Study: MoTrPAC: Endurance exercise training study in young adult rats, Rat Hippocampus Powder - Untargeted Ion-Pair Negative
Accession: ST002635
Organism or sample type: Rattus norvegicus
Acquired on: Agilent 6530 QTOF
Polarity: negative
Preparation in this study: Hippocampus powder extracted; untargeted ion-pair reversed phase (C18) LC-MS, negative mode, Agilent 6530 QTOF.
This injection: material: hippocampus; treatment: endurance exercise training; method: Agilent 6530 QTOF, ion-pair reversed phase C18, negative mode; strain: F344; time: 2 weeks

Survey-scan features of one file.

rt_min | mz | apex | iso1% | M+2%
9.67 | 672.019 | 1.8e3 | - | -
9.67 | 990.027 | 1.5e3 | - | -
9.67 | 1108.090 | 1.5e3 | 46 | -
9.67 | 639.047 | 1.0e3 | - | -
9.69 | 962.066 | 2.9e3 | 33 | -
9.69 | 718.040 | 2.8e3 | - | -
9.69 | 138.971 | 1.3e3 | - | -
9.69 | 801.077 | 1.2e3 | - | -
9.69 | 1039.041 | 1.1e3 | - | -
9.69 | 694.001 | 9.7e2 | - | -
9.71 | 868.001 | 3.8e3 | 28 | -
9.71 | 929.008 | 3.0e3 | 42 | -
9.71 | 678.097 | 1.8e3 | 36 | -
9.71 | 889.985 | 1.4e3 | - | -
9.71 | 191.019 | 1.4e3 | - | -
9.71 | 548.977 | 1.4e3 | - | -
9.71 | 762.003 | 8.7e2 | - | -
9.72 | 504.078 | 3.5e3 | - | -
9.72 | 526.997 | 2.8e3 | - | -
9.72 | 464.000 | 2.4e3 | - | -
9.72 | 146.966 | 2.4e3 | - | -
9.72 | 950.989 | 1.5e3 | - | -
9.72 | 160.044 | 1.3e3 | - | -
9.72 | 487.973 | 1.1e3 | - | -
9.72 | 424.977 | 1.1e3 | - | -
9.72 | 628.011 | 1.1e3 | - | -
9.72 | 828.979 | 9.9e2 | - | -
9.72 | 807.003 | 9.1e2 | - | -
9.72 | 984.385 | 8.8e2 | - | -
9.74 | 59.015 | 2.1e3 | - | -
9.74 | 137.037 | 8.6e2 | - | -
9.76 | 682.128 | 1.5e3 | - | -
9.76 | 708.144 | 1.4e3 | - | -
9.76 | 1168.051 | 1.1e3 | - | -
9.76 | 282.953 | 9.8e2 | - | -
9.76 | 950.050 | 9.5e2 | - | -
9.77 | 61.989 | 3.8e3 | - | -
9.77 | 1185.091 | 3.8e3 | 56 | 25
9.77 | 928.058 | 1.2e3 | - | -
9.77 | 119.035 | 1.1e3 | - | -
9.79 | 507.140 | 3.0e3 | - | -
9.79 | 959.984 | 2.4e3 | 35 | -
9.79 | 883.997 | 1.6e3 | - | -
9.79 | 938.002 | 1.4e3 | - | -
9.79 | 539.984 | 1.4e3 | - | -
9.79 | 605.107 | 1.3e3 | - | -
9.79 | 709.111 | 1.1e3 | - | -
9.81 | 765.053 | 1.6e3 | - | -
9.82 | 806.048 | 2.8e3 | 31 | -
9.82 | 1129.120 | 1.6e3 | - | -
9.82 | 1068.121 | 1.2e3 | - | -
9.82 | 306.077 | 8.8e2 | - | -
9.84 | 1104.045 | 3.3e3 | 40 | -
9.84 | 696.144 | 2.1e3 | 47 | -
9.84 | 1180.031 | 1.5e3 | - | -
9.84 | 1070.057 | 1.3e3 | - | -
9.84 | 1102.076 | 1.0e3 | - | -
9.84 | 803.991 | 1.0e3 | - | -
9.84 | 369.274 | 1.0e3 | - | -
9.84 | 742.990 | 9.5e2 | - | -
9.86 | 722.948 | 3.3e3 | - | -
9.86 | 798.934 | 3.0e3 | - | -
9.86 | 782.015 | 2.8e3 | 32 | -
9.86 | 1160.914 | 2.2e3 | - | -
9.86 | 1042.060 | 1.7e3 | 34 | -
9.86 | 820.917 | 1.4e3 | - | -
9.86 | 1169.091 | 1.3e3 | - | -
9.86 | 266.960 | 1.1e3 | - | -
9.86 | 1135.103 | 1.1e3 | - | -
9.86 | 458.940 | 9.1e2 | - | -
9.87 | 720.012 | 3.7e3 | 31 | -
9.87 | 1113.127 | 3.6e3 | 44 | -
9.87 | 436.957 | 2.1e3 | - | -
9.87 | 885.968 | 2.0e3 | - | -
9.87 | 1084.926 | 2.0e3 | - | -
9.87 | 641.204 | 1.7e3 | - | -
9.87 | 716.937 | 1.2e3 | - | -
9.87 | 1002.096 | 1.2e3 | - | -
9.87 | 1010.135 | 9.5e2 | - | -
9.89 | 523.990 | 3.0e3 | - | -
9.89 | 1017.962 | 2.4e3 | - | -
9.89 | 1143.971 | 2.0e3 | - | -
9.89 | 1046.982 | 1.8e3 | - | -
9.89 | 1056.931 | 1.4e3 | - | -
9.89 | 863.984 | 1.1e3 | - | -
9.89 | 706.988 | 1.0e3 | - | -
9.89 | 612.016 | 9.0e2 | - | -
9.91 | 685.004 | 3.8e3 | - | -
9.91 | 1017.969 | 3.2e3 | - | -
9.91 | 999.108 | 2.8e3 | - | -
9.91 | 805.987 | 2.2e3 | - | -
9.91 | 1009.995 | 1.9e3 | - | -
9.91 | 996.012 | 1.9e3 | - | -
9.91 | 1051.949 | 1.8e3 | - | -
9.91 | 441.040 | 1.8e3 | - | -
9.91 | 1112.032 | 1.5e3 | - | -
9.91 | 869.049 | 1.5e3 | - | -
9.91 | 345.009 | 1.4e3 | - | -
9.91 | 1062.019 | 1.3e3 | - | -
9.91 | 1147.037 | 1.3e3 | - | -
9.91 | 686.050 | 1.3e3 | - | -
9.91 | 999.231 | 1.1e3 | - | -
9.91 | 1122.014 | 9.4e2 | - | -
9.92 | 807.044 | 2.2e3 | - | -
9.92 | 1136.022 | 2.0e3 | 29 | -
9.92 | 1171.965 | 2.0e3 | - | -
9.92 | 905.965 | 1.6e3 | - | -
9.92 | 912.073 | 1.5e3 | - | -
9.92 | 1134.014 | 1.5e3 | - | -
9.92 | 1165.954 | 1.2e3 | - | -
9.92 | 360.971 | 1.2e3 | - | -
9.92 | 739.005 | 1.2e3 | - | -
9.92 | 1048.993 | 1.0e3 | - | -
9.92 | 1169.019 | 9.9e2 | - | -
9.94 | 1158.006 | 2.7e3 | 45 | -
9.94 | 369.000 | 2.3e3 | - | -
9.94 | 1070.973 | 1.9e3 | 37 | -
9.94 | 730.975 | 1.8e3 | - | -
9.94 | 868.070 | 1.7e3 | - | -
9.94 | 530.007 | 1.3e3 | - | -
9.94 | 826.038 | 1.2e3 | - | -
9.94 | 1021.087 | 1.1e3 | - | -
9.94 | 1092.958 | 8.8e2 | - | -
9.96 | 1120.029 | 4.0e3 | 33 | -
9.96 | 1109.985 | 3.7e3 | - | -
9.96 | 818.010 | 2.4e3 | 26 | -
9.96 | 1022.952 | 1.6e3 | - | -
9.96 | 1179.987 | 1.4e3 | - | -
9.96 | 893.896 | 1.1e3 | - | -
9.96 | 1032.996 | 9.4e2 | - | -
9.97 | 1175.035 | 2.3e3 | 65 | -
9.97 | 1142.012 | 2.2e3 | 56 | -
9.97 | 1054.976 | 1.6e3 | - | -
9.97 | 670.961 | 1.4e3 | - | -
9.97 | 831.964 | 1.2e3 | - | -
9.97 | 690.982 | 1.1e3 | - | -
9.97 | 714.983 | 1.1e3 | - | -
9.97 | 1000.108 | 1.1e3 | - | -
9.97 | 552.997 | 1.0e3 | - | -
9.97 | 773.083 | 9.9e2 | - | -
9.99 | 662.011 | 2.3e3 | - | -
9.99 | 1197.018 | 2.2e3 | - | -
9.99 | 1131.971 | 1.5e3 | - | -
9.99 | 918.997 | 1.5e3 | 39 | -
9.99 | 980.930 | 1.5e3 | - | -
9.99 | 682.957 | 1.3e3 | - | -
9.99 | 1023.986 | 1.2e3 | - | -
9.99 | 674.989 | 1.2e3 | - | -
10.01 | 769.988 | 2.7e3 | 28 | -
10.01 | 802.014 | 1.8e3 | 43 | -
10.01 | 353.005 | 1.0e3 | - | -
10.01 | 1132.995 | 9.6e2 | - | -
10.02 | 405.029 | 2.4e3 | - | -
10.02 | 532.981 | 1.4e3 | - | -
10.02 | 673.969 | 1.2e3 | - | -
10.02 | 612.008 | 1.1e3 | - | -
10.02 | 677.977 | 1.1e3 | - | -
10.02 | 683.996 | 9.6e2 | - | -
10.04 | 674.084 | 1.4e3 | - | -
10.04 | 683.214 | 1.3e3 | - | -
10.04 | 518.082 | 1.0e3 | - | -
10.06 | 768.971 | 1.4e3 | - | -
10.07 | 662.158 | 2.3e3 | 37 | -
10.09 | 611.145 | 2.5e3 | - | -
10.11 | 720.144 | 2.5e3 | 41 | -
10.11 | 916.213 | 1.1e3 | - | -
10.11 | 742.124 | 9.0e2 | - | -
10.16 | 527.972 | 8.6e2 | - | -
10.17 | 455.096 | 8.8e2 | - | -
10.19 | 338.989 | 1.8e3 | - | -
10.19 | 1040.961 | 1.3e3 | - | -
10.19 | 1062.945 | 1.2e3 | - | -
10.21 | 700.967 | 3.9e3 | - | -
10.21 | 766.106 | 1.3e3 | - | -
10.21 | 1084.926 | 9.7e2 | - | -
10.21 | 744.125 | 9.5e2 | - | -
10.21 | 744.930 | 9.3e2 | - | -
10.21 | 1018.982 | 9.2e2 | - | -
10.21 | 633.126 | 8.9e2 | - | -
10.21 | 1127.997 | 8.6e2 | - | -
10.22 | 404.131 | 2.1e3 | - | -
10.22 | 722.948 | 1.9e3 | - | -
10.22 | 689.023 | 1.5e3 | - | -
10.22 | 867.965 | 8.9e2 | - | -
10.24 | 740.187 | 3.8e3 | 35 | 23
10.24 | 762.168 | 1.5e3 | 54 | -
10.26 | 217.065 | 3.9e3 | - | -
10.26 | 457.120 | 1.9e3 | 31 | -
10.26 | 726.170 | 1.3e3 | 39 | -
10.26 | 302.043 | 1.0e3 | - | -
10.26 | 542.094 | 8.6e2 | - | -
10.27 | 435.138 | 2.3e3 | - | -
10.27 | 422.088 | 2.0e3 | - | -
10.27 | 463.073 | 9.7e2 | - | -
10.27 | 875.027 | 8.9e2 | - | -
10.29 | 299.068 | 2.0e3 | - | -
10.29 | 381.071 | 1.1e3 | - | -
10.31 | 909.376 | 2.3e3 | 60 | 27
10.32 | 130.945 | 1.0e3 | - | -
10.32 | 612.148 | 9.2e2 | 59 | -
10.34 | 734.159 | 1.3e3 | - | -
10.34 | 510.998 | 1.0e3 | - | -
10.36 | 774.076 | 1.8e3 | - | -
10.36 | 572.219 | 1.6e3 | - | -
10.36 | 683.165 | 1.3e3 | - | -
10.36 | 802.061 | 1.1e3 | - | -
10.37 | 1043.155 | 3.2e3 | 36 | 19
10.37 | 637.122 | 1.9e3 | 29 | -
10.37 | 1100.149 | 1.8e3 | 48 | -
10.37 | 643.079 | 1.5e3 | - | -
10.37 | 862.371 | 1.2e3 | - | -
10.37 | 495.019 | 1.2e3 | - | -
10.37 | 1065.138 | 1.2e3 | 58 | -
10.37 | 432.025 | 1.2e3 | - | -
10.37 | 672.128 | 1.1e3 | - | -
10.37 | 429.049 | 1.1e3 | - | -
10.37 | 718.087 | 9.2e2 | - | -
10.37 | 511.053 | 9.1e2 | - | -
10.39 | 752.094 | 3.2e3 | 33 | -
10.39 | 665.064 | 3.1e3 | - | -
10.39 | 730.112 | 2.9e3 | 27 | -
10.39 | 1015.161 | 2.8e3 | 37 | 21
10.39 | 410.043 | 2.8e3 | - | -
10.39 | 388.061 | 2.7e3 | - | -
10.39 | 941.214 | 2.7e3 | 60 | -
10.39 | 289.068 | 2.6e3 | - | -
10.39 | 963.194 | 2.3e3 | 53 | -
10.39 | 749.114 | 2.2e3 | 48 | -
10.39 | 1158.135 | 1.9e3 | - | -
10.39 | 848.057 | 1.5e3 | - | -
10.39 | 1037.143 | 1.3e3 | - | -
10.39 | 1146.393 | 1.2e3 | - | -
10.39 | 771.094 | 1.2e3 | - | -
10.39 | 338.988 | 9.8e2 | - | -
10.39 | 427.022 | 9.0e2 | - | -
10.41 | 1078.167 | 4.0e3 | 40 | 20
10.41 | 347.048 | 3.8e3 | - | -
10.41 | 1056.186 | 3.6e3 | 47 | 19
10.41 | 667.109 | 3.0e3 | 52 | -
10.41 | 832.062 | 2.9e3 | 26 | -
10.41 | 146.046 | 2.8e3 | - | -
10.41 | 1075.185 | 2.7e3 | 42 | -
10.41 | 96.010 | 2.6e3 | - | -
10.41 | 991.135 | 2.5e3 | 42 | -
10.41 | 128.036 | 2.2e3 | - | -
10.41 | 1188.439 | 2.2e3 | 73 | 27
10.41 | 976.219 | 2.0e3 | - | -
10.41 | 68.329 | 2.0e3 | - | -
10.41 | 1166.458 | 1.9e3 | 42 | -
10.41 | 689.086 | 1.9e3 | - | -
10.41 | 1097.167 | 1.7e3 | 49 | -
10.41 | 1174.124 | 1.4e3 | 69 | -
10.41 | 675.128 | 1.4e3 | - | -
10.41 | 1094.158 | 1.3e3 | - | -
10.41 | 1053.203 | 1.2e3 | - | -
10.41 | 666.141 | 9.5e2 | - | -
10.41 | 401.057 | 8.9e2 | - | -
10.42 | 403.009 | 3.9e3 | 33 | -
10.42 | 650.146 | 3.6e3 | - | -
10.42 | 949.213 | 3.3e3 | 47 | -
10.42 | 68.162 | 2.6e3 | - | -
10.42 | 933.246 | 2.2e3 | 68 | -
10.42 | 68.245 | 2.0e3 | - | -
10.42 | 68.079 | 1.7e3 | - | -
10.42 | 840.389 | 1.6e3 | - | -
10.42 | 998.199 | 1.3e3 | - | -
10.42 | 1072.181 | 1.0e3 | - | -
10.42 | 407.070 | 1.0e3 | - | -
10.42 | 68.411 | 9.7e2 | - | -
10.42 | 69.993 | 9.7e2 | - | -
10.42 | 70.163 | 9.4e2 | - | -
10.42 | 806.367 | 9.4e2 | - | -
10.42 | 95.253 | 9.0e2 | - | -
10.42 | 550.107 | 8.6e2 | - | -
10.44 | 1013.172 | 1.2e3 | - | -
10.44 | 798.340 | 1.1e3 | - | -
10.44 | 70.078 | 1.1e3 | - | -
10.49 | 237.008 | 9.9e2 | - | -
10.49 | 1159.180 | 9.3e2 | - | -
10.51 | 687.106 | 3.4e3 | - | -
10.51 | 832.103 | 3.2e3 | 40 | -
10.51 | 191.020 | 1.7e3 | - | -
10.51 | 671.207 | 1.6e3 | - | -
10.51 | 1180.155 | 1.3e3 | - | -
10.51 | 587.098 | 1.1e3 | - | -
10.51 | 961.044 | 9.8e2 | - | -
10.51 | 709.089 | 8.8e2 | - | -
10.52 | 693.190 | 2.6e3 | 42 | -
10.52 | 695.283 | 2.4e3 | - | -
10.52 | 174.041 | 1.1e3 | - | -
10.54 | 830.191 | 3.4e3 | 31 | -
10.54 | 569.027 | 2.7e3 | 29 | -
10.54 | 937.149 | 2.5e3 | 41 | -
10.54 | 1013.065 | 2.2e3 | 40 | -
10.54 | 1081.381 | 2.0e3 | 61 | 37
10.54 | 515.090 | 1.8e3 | - | -
10.54 | 1007.048 | 1.2e3 | - | -
10.54 | 1120.027 | 9.2e2 | - | -
10.54 | 721.296 | 8.8e2 | - | -
10.56 | 509.141 | 3.6e3 | 22 | -
10.56 | 61.990 | 3.5e3 | - | -
10.56 | 798.236 | 2.8e3 | 53 | -
10.56 | 874.153 | 2.0e3 | - | -
10.56 | 959.131 | 1.6e3 | 46 | -
10.56 | 512.116 | 1.5e3 | - | -
10.56 | 877.264 | 1.5e3 | - | -
10.56 | 594.119 | 1.2e3 | - | -
10.56 | 428.139 | 1.1e3 | - | -
10.56 | 506.027 | 1.1e3 | - | -
10.56 | 760.964 | 1.1e3 | - | -
10.56 | 883.211 | 1.1e3 | - | -
10.56 | 896.129 | 9.1e2 | - | -
10.56 | 770.020 | 9.1e2 | - | -
10.56 | 1044.114 | 8.9e2 | - | -
10.57 | 654.004 | 2.1e3 | 23 | -
10.57 | 600.065 | 1.6e3 | - | -
10.57 | 591.143 | 1.5e3 | - | -
10.57 | 673.147 | 1.0e3 | - | -
10.59 | 738.982 | 1.6e3 | - | -
10.59 | 1108.035 | 1.1e3 | - | -
10.59 | 588.032 | 9.1e2 | - | -
10.62 | 792.945 | 1.6e3 | - | -
10.62 | 685.985 | 1.4e3 | - | -
10.62 | 1086.061 | 1.2e3 | - | -
10.62 | 410.146 | 9.3e2 | - | -
10.64 | 622.991 | 3.7e3 | 22 | -
10.64 | 707.969 | 2.4e3 | 18 | -
10.64 | 962.893 | 1.4e3 | - | -
10.64 | 877.923 | 1.3e3 | - | -
10.66 | 793.100 | 1.7e3 | - | -
10.66 | 771.115 | 1.7e3 | - | -
10.66 | 521.984 | 1.7e3 | - | -
10.66 | 1047.880 | 9.6e2 | - | -
10.66 | 1048.027 | 8.7e2 | - | -
10.67 | 878.079 | 1.3e3 | - | -
10.67 | 790.125 | 1.1e3 | - | -
10.69 | 771.072 | 9.1e2 | - | -
10.71 | 1035.175 | 2.0e3 | - | -
10.71 | 976.086 | 1.9e3 | 36 | -
10.71 | 1057.153 | 1.7e3 | - | -
10.71 | 910.118 | 1.1e3 | 47 | -
10.71 | 533.174 | 1.1e3 | - | -
10.71 | 1061.056 | 9.4e2 | - | -
10.72 | 1013.191 | 3.9e3 | 59 | 25
10.72 | 828.114 | 2.5e3 | 34 | -
10.74 | 891.109 | 3.0e3 | 40 | -
10.74 | 869.127 | 1.7e3 | - | -
10.76 | 621.038 | 2.2e3 | 28 | -
10.79 | 1127.201 | 1.6e3 | - | -
10.79 | 1149.182 | 1.4e3 | - | -
10.79 | 751.041 | 1.1e3 | - | -
10.81 | 1028.147 | 2.9e3 | 39 | -
10.81 | 638.030 | 2.9e3 | - | -
10.81 | 1050.129 | 2.2e3 | 40 | 19
10.81 | 729.059 | 2.0e3 | 44 | -
10.81 | 1072.112 | 1.4e3 | 29 | -
10.81 | 191.020 | 1.1e3 | - | -
10.81 | 836.016 | 9.8e2 | - | -
10.82 | 1192.091 | 3.2e3 | 48 | 25
10.82 | 1006.165 | 3.1e3 | 39 | 15
10.82 | 342.045 | 1.4e3 | - | -
10.82 | 432.126 | 1.4e3 | - | -
10.82 | 419.989 | 1.3e3 | - | -
10.82 | 775.178 | 1.1e3 | - | -
10.84 | 302.052 | 2.7e3 | - | -
10.84 | 755.075 | 2.2e3 | 38 | -
10.84 | 777.056 | 1.1e3 | - | -
10.84 | 1170.110 | 1.1e3 | - | -
10.84 | 240.050 | 1.0e3 | - | -
10.84 | 882.977 | 8.8e2 | - | -
10.86 | 893.005 | 2.9e3 | 29 | -
10.86 | 1012.982 | 2.1e3 | 37 | -
10.86 | 1034.966 | 1.9e3 | 39 | -
10.86 | 634.931 | 1.5e3 | - | -
10.86 | 427.021 | 1.2e3 | - | -
10.87 | 914.985 | 1.8e3 | 32 | -
10.87 | 1056.947 | 1.7e3 | - | -
10.87 | 612.947 | 1.4e3 | 31 | -
10.87 | 549.954 | 1.1e3 | - | -
10.89 | 728.153 | 2.8e3 | 44 | 16
10.89 | 744.082 | 1.3e3 | 46 | -
10.94 | 768.183 | 8.6e2 | - | -
10.96 | 652.046 | 3.0e3 | 20 | -
10.97 | 674.028 | 9.8e2 | - | -
10.99 | 486.878 | 9.1e2 | - | -
11.20 | 112.986 | 2.8e3 | - | -
11.20 | 178.978 | 2.3e3 | - | -
11.20 | 194.989 | 2.2e3 | - | -
11.20 | 130.993 | 1.9e3 | - | -
11.20 | 459.194 | 1.0e3 | - | -
11.22 | 84.991 | 2.4e3 | - | -
11.22 | 115.921 | 1.9e3 | - | -
11.22 | 241.011 | 1.7e3 | - | -
11.22 | 377.190 | 1.4e3 | - | -
11.24 | 443.183 | 1.8e3 | - | -
11.25 | 1146.067 | 2.7e3 | 37 | 28
11.25 | 395.149 | 1.2e3 | - | -
11.27 | 1138.119 | 2.0e3 | 77 | 31
11.27 | 209.004 | 1.0e3 | - | -
11.27 | 162.982 | 8.9e2 | - | -
